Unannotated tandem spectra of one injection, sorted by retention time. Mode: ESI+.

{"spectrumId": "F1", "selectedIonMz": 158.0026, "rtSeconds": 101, "data": [[57.1181, 29], [75.7234, 29], [80.5368, 32], [87.5283, 32], [95.7381, 29], [97.0081, 346], [106.9922, 174], [125.0025, 999], [143.6296, 34]]}

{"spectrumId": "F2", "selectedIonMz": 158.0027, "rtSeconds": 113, "data": [[67.8949, 29], [97.0081, 312], [106.9919, 154], [125.0025, 999]]}

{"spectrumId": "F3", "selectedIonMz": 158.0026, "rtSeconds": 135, "data": [[81.9453, 27], [97.0080, 394], [99.9626, 36], [106.9924, 166], [125.0026, 999]]}

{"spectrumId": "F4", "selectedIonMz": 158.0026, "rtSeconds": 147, "data": [[70.9082, 26], [97.0080, 296], [106.9921, 167], [118.0911, 33], [125.0026, 999]]}

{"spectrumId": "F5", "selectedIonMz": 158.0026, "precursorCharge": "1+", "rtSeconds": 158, "data": [[61.9572, 26], [97.0079, 376], [106.9922, 200], [125.0025, 999]]}

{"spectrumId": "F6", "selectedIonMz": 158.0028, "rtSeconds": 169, "data": [[52.0335, 30], [87.0444, 33], [97.0080, 329], [106.9923, 132], [125.0026, 999]]}

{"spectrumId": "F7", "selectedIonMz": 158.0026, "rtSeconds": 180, "data": [[97.0081, 337], [106.9920, 171], [125.0026, 999]]}

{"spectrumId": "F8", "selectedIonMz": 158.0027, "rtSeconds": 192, "data": [[67.0009, 28], [85.0953, 29], [91.9402, 36], [97.0080, 320], [106.9920, 143], [125.0025, 999], [155.8761, 34]]}

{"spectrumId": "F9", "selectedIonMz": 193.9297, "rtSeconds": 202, "data": [[55.0458, 97], [58.0659, 293], [58.0872, 105], [69.9552, 125], [131.9745, 146], [133.0079, 127], [133.9255, 138], [135.0438, 889], [149.0594, 158], [167.9678, 287], [170.9124, 182], [188.9247, 999], [193.9290, 183]]}

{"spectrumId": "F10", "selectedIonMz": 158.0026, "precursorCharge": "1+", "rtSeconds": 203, "data": [[97.0080, 318], [106.9922, 192], [125.0026, 999], [138.1123, 37]]}

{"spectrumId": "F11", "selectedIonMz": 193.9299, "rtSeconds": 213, "data": [[51.0650, 92], [53.0809, 105], [58.0661, 285], [105.8854, 131], [133.9261, 214], [135.0436, 881], [149.0598, 216], [149.9572, 170], [167.9678, 201], [188.9239, 999], [193.9299, 471]]}

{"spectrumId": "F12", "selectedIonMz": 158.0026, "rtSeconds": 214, "data": [[54.4361, 36], [75.6872, 34], [84.2804, 32], [97.0081, 404], [106.9922, 234], [111.1692, 47], [125.0026, 999]]}

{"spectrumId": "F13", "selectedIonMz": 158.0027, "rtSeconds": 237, "data": [[62.9850, 26], [97.0079, 357], [105.9296, 31], [106.9921, 200], [125.0025, 999]]}

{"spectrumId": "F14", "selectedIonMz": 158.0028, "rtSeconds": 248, "data": [[75.6646, 33], [81.7943, 29], [97.0081, 409], [106.9925, 185], [108.2788, 31], [114.7763, 32], [125.0026, 999]]}

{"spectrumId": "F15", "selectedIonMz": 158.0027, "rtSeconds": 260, "data": [[67.9263, 25], [97.0081, 378], [99.1325, 29], [106.9920, 200], [125.0026, 999]]}

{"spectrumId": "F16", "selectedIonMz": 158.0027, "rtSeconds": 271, "data": [[93.0753, 28], [97.0081, 321], [106.9920, 178], [125.0026, 999]]}

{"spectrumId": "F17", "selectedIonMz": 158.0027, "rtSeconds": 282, "data": [[81.0127, 29], [88.9500, 33], [97.0079, 388], [106.9922, 130], [125.0025, 999], [129.0713, 29], [150.9028, 29]]}

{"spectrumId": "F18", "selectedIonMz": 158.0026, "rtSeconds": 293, "data": [[97.0080, 343], [106.9923, 200], [125.0026, 999], [154.0516, 41]]}

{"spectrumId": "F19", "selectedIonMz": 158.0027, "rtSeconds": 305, "data": [[61.0306, 29], [63.8879, 28], [78.9974, 32], [97.0080, 394], [106.9922, 125], [112.0765, 33], [125.0026, 999], [153.8402, 31]]}

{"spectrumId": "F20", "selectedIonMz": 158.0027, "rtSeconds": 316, "data": [[97.0080, 401], [106.9921, 193], [125.0025, 999]]}

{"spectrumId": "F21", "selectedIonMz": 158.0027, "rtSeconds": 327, "data": [[78.9979, 32], [97.0081, 282], [106.9924, 171], [110.0462, 33], [125.0025, 999], [141.0182, 32]]}

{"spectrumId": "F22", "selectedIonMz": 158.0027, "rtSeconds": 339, "data": [[97.0081, 363], [106.9920, 188], [125.0026, 999]]}

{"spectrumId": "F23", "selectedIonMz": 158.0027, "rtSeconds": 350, "data": [[54.9473, 27], [78.9977, 38], [97.0080, 375], [100.9665, 37], [106.9922, 147], [125.0025, 999], [130.8696, 39], [141.1135, 36]]}

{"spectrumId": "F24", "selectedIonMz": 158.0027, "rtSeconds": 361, "data": [[65.9198, 24], [90.0447, 26], [97.0081, 311], [98.0599, 24], [106.9921, 142], [125.0026, 999]]}

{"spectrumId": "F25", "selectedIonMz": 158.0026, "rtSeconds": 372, "data": [[58.9992, 24], [97.0081, 297], [100.0221, 24], [106.9923, 163], [125.0025, 999], [132.8987, 32]]}

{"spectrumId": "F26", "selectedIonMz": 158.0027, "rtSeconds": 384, "data": [[78.9979, 29], [97.0080, 356], [106.9922, 194], [108.0849, 29], [117.8403, 31], [125.0026, 999]]}

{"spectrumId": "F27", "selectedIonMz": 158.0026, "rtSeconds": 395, "data": [[76.9543, 26], [97.0080, 310], [106.9923, 152], [125.0025, 999], [148.0176, 29]]}

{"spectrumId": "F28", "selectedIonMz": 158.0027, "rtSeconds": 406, "data": [[75.8910, 27], [97.0080, 376], [106.9922, 148], [122.0470, 28], [125.0025, 999]]}

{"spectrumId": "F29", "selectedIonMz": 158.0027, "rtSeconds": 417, "data": [[51.0200, 25], [90.9958, 32], [97.0081, 327], [98.1250, 34], [106.9925, 190], [125.0026, 999]]}

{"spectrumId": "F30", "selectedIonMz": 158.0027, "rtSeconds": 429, "data": [[54.0690, 21], [97.0080, 330], [106.9921, 175], [125.0026, 999]]}

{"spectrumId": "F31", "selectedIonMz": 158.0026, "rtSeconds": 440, "data": [[55.0246, 26], [85.8698, 35], [97.0081, 348], [106.9921, 133], [125.0025, 999]]}

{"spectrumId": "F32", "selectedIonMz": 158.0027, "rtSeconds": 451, "data": [[97.0080, 376], [106.9922, 182], [125.0025, 999], [139.0293, 29]]}

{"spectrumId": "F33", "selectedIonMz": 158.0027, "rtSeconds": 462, "data": [[97.0081, 331], [106.9923, 197], [117.9001, 28], [125.0026, 999]]}

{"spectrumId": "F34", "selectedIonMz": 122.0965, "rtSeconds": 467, "data": [[71.9411, 113], [108.0578, 76], [116.9667, 521], [122.0963, 999]]}

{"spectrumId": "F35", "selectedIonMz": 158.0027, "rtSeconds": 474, "data": [[97.0080, 366], [106.9923, 160], [107.1464, 35], [125.0025, 999]]}

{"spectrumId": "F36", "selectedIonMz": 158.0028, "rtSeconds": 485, "data": [[97.0080, 326], [106.0504, 23], [106.9923, 166], [125.0026, 999]]}

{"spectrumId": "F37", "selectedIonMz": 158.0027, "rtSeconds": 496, "data": [[92.0107, 48], [97.0080, 319], [106.9924, 163], [125.0026, 999]]}

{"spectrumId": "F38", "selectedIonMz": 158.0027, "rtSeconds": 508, "data": [[52.0409, 22], [61.0153, 25], [79.8699, 31], [97.0081, 412], [106.9921, 210], [125.0026, 999]]}

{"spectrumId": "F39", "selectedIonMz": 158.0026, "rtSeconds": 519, "data": [[72.9356, 20], [92.0123, 36], [97.0081, 276], [106.9922, 187], [125.0025, 999]]}

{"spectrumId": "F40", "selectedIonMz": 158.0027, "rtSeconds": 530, "data": [[78.9979, 33], [83.0999, 28], [97.0080, 342], [106.9922, 150], [125.0025, 999], [149.1507, 31]]}

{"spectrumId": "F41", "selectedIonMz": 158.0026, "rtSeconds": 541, "data": [[85.9667, 27], [92.0137, 38], [97.0079, 377], [106.9924, 197], [125.0025, 999]]}

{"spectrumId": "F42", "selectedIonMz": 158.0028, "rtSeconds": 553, "data": [[51.0527, 27], [65.8867, 25], [75.9181, 27], [92.0138, 35], [97.0079, 359], [106.9924, 174], [125.0026, 999], [137.8248, 35], [142.0186, 33], [158.0022, 40]]}

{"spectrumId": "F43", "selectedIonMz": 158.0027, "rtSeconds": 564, "data": [[71.7997, 24], [75.6903, 30], [75.7681, 26], [80.5685, 22], [82.4063, 25], [97.0082, 329], [106.9923, 154], [115.7598, 28], [124.3314, 28], [125.0026, 999], [155.6682, 26]]}

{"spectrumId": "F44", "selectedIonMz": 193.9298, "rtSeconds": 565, "data": [[58.0659, 169], [84.9166, 122], [112.9057, 120], [133.9261, 287], [135.0438, 999], [149.0596, 140], [149.9578, 153], [167.9680, 363], [170.9139, 159], [188.9238, 795], [193.9298, 172]]}

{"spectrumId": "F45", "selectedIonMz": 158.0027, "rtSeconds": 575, "data": [[92.0135, 29], [97.0080, 338], [106.9924, 175], [125.0026, 999], [125.9740, 28]]}

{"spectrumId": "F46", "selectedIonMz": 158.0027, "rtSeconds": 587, "data": [[60.0343, 22], [77.9557, 27], [92.0119, 38], [97.0080, 392], [106.9924, 190], [125.0025, 999]]}

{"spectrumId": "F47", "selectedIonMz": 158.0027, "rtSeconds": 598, "data": [[78.9978, 55], [88.9375, 32], [92.0136, 47], [97.0082, 309], [106.9922, 154], [120.9067, 30], [125.0027, 999], [152.9962, 34]]}

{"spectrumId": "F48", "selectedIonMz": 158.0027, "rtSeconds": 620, "data": [[57.0709, 26], [87.9446, 27], [92.0120, 57], [97.0080, 373], [106.9924, 189], [125.0026, 999], [129.0465, 26]]}

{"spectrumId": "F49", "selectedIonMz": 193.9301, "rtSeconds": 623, "data": [[58.0660, 225], [81.0788, 143], [133.9261, 336], [135.0442, 999], [142.9780, 150], [149.0591, 270], [167.9681, 331], [188.9241, 806], [193.9294, 325]]}

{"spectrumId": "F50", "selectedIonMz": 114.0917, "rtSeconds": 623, "data": [[69.0705, 21], [72.9379, 999], [79.0546, 32], [90.9482, 925], [108.9585, 565], [114.0915, 438]]}

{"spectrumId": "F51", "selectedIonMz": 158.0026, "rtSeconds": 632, "data": [[78.9977, 42], [83.0732, 28], [97.0082, 323], [106.9924, 182], [125.0026, 999]]}

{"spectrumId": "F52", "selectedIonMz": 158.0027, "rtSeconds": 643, "data": [[60.0101, 22], [92.0107, 26], [97.0080, 314], [106.9921, 169], [125.0026, 999]]}

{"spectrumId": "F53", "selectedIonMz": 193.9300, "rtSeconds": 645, "data": [[58.0660, 299], [118.0360, 130], [133.9262, 153], [135.0440, 999], [149.0590, 251], [149.9571, 272], [167.9681, 356], [170.9730, 155], [188.9240, 782], [193.9296, 208]]}

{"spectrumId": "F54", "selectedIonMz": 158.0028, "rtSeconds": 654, "data": [[92.0117, 35], [97.0081, 394], [106.9926, 166], [125.0027, 999]]}

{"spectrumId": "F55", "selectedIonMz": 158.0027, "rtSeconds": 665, "data": [[78.9979, 33], [97.0080, 339], [106.9923, 125], [107.0195, 26], [125.0026, 999]]}

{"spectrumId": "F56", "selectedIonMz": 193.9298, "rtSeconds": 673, "data": [[50.0130, 113], [58.0658, 280], [74.0188, 139], [133.9262, 150], [135.0438, 903], [142.9774, 161], [149.0594, 306], [167.9679, 382], [186.9460, 138], [188.9243, 999], [193.9301, 416]]}

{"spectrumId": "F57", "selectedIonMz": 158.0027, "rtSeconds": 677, "data": [[84.9604, 23], [90.0571, 21], [92.0141, 21], [97.0081, 303], [106.9921, 174], [112.0753, 22], [125.0026, 999]]}

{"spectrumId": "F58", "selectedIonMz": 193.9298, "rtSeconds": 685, "data": [[58.0660, 124], [73.0666, 117], [85.9943, 112], [135.0438, 999], [149.0598, 224], [157.1598, 112], [167.9688, 268], [170.9723, 141], [188.9243, 884], [193.9295, 335]]}

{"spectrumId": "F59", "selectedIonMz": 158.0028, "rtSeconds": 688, "data": [[51.7442, 27], [53.8202, 26], [60.7436, 24], [65.1141, 27], [73.4552, 27], [73.7302, 25], [80.4063, 25], [97.0080, 377], [106.9923, 170], [125.0026, 999]]}

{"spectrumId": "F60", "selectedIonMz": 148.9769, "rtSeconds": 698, "data": [[53.9403, 123], [92.0111, 234], [105.8983, 169], [121.0283, 999]]}

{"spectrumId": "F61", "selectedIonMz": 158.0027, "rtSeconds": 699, "data": [[56.0813, 23], [97.0080, 287], [102.9564, 31], [106.9922, 150], [125.0026, 999]]}

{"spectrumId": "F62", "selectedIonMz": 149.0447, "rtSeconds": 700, "data": [[65.0395, 248], [91.0580, 246], [121.0287, 999], [121.9662, 259], [130.8787, 176], [149.0450, 423]]}

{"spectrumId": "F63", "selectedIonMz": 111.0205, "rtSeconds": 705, "data": [[55.0552, 50], [56.9517, 29], [69.9942, 32], [78.9949, 71], [87.0042, 40], [88.0048, 657], [97.0099, 999], [98.8885, 31], [106.0151, 135], [111.0207, 140]]}

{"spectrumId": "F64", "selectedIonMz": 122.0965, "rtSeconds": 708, "data": [[71.9410, 217], [107.0414, 49], [116.9662, 271], [122.0965, 999]]}

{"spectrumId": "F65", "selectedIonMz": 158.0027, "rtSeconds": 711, "data": [[97.0080, 377], [106.9923, 179], [125.0025, 999], [143.0009, 28], [143.0128, 31], [152.9969, 34]]}

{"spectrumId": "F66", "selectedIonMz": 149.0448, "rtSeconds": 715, "data": [[65.0394, 311], [92.0117, 196], [121.0287, 999], [121.0395, 261], [121.9663, 464]]}

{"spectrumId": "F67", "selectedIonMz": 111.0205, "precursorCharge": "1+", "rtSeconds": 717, "data": [[55.0552, 46], [69.9348, 41], [78.9949, 87], [83.0499, 83], [88.0047, 626], [97.0099, 999], [103.0244, 45], [106.0151, 144], [111.0208, 125]]}

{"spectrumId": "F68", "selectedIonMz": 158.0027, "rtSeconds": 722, "data": [[78.9975, 31], [97.0079, 346], [106.9923, 141], [125.0025, 999], [133.9753, 26], [149.9781, 25]]}

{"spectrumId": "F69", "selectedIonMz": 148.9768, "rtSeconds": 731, "data": [[92.8681, 175], [121.0285, 999], [121.9664, 301], [126.9872, 183]]}

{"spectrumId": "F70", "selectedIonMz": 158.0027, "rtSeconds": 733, "data": [[92.0131, 36], [97.0081, 336], [106.9924, 167], [124.0942, 25], [125.0025, 999], [158.0031, 36]]}

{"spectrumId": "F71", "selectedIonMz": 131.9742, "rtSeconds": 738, "data": [[62.9298, 252], [72.0817, 153], [72.9378, 119], [86.0968, 213], [90.9037, 999], [90.9483, 86], [99.0038, 120], [108.9140, 128], [121.9655, 324], [122.0193, 195], [126.9245, 76], [131.9737, 83]]}

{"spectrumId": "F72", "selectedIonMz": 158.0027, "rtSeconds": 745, "data": [[97.0081, 321], [106.9923, 173], [125.0026, 999]]}

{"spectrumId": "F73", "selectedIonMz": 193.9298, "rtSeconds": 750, "data": [[58.0661, 221], [133.9257, 322], [135.0440, 999], [149.0600, 213], [149.9585, 193], [167.9682, 260], [188.9241, 955], [193.9293, 341]]}

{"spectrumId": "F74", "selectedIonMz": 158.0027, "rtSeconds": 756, "data": [[63.0288, 40], [78.9976, 41], [92.0124, 34], [97.0080, 439], [106.9922, 185], [125.0025, 999]]}

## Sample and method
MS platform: Q Exactive
Run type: pooled QC
Method: iterative inclusion list acquisition
Project: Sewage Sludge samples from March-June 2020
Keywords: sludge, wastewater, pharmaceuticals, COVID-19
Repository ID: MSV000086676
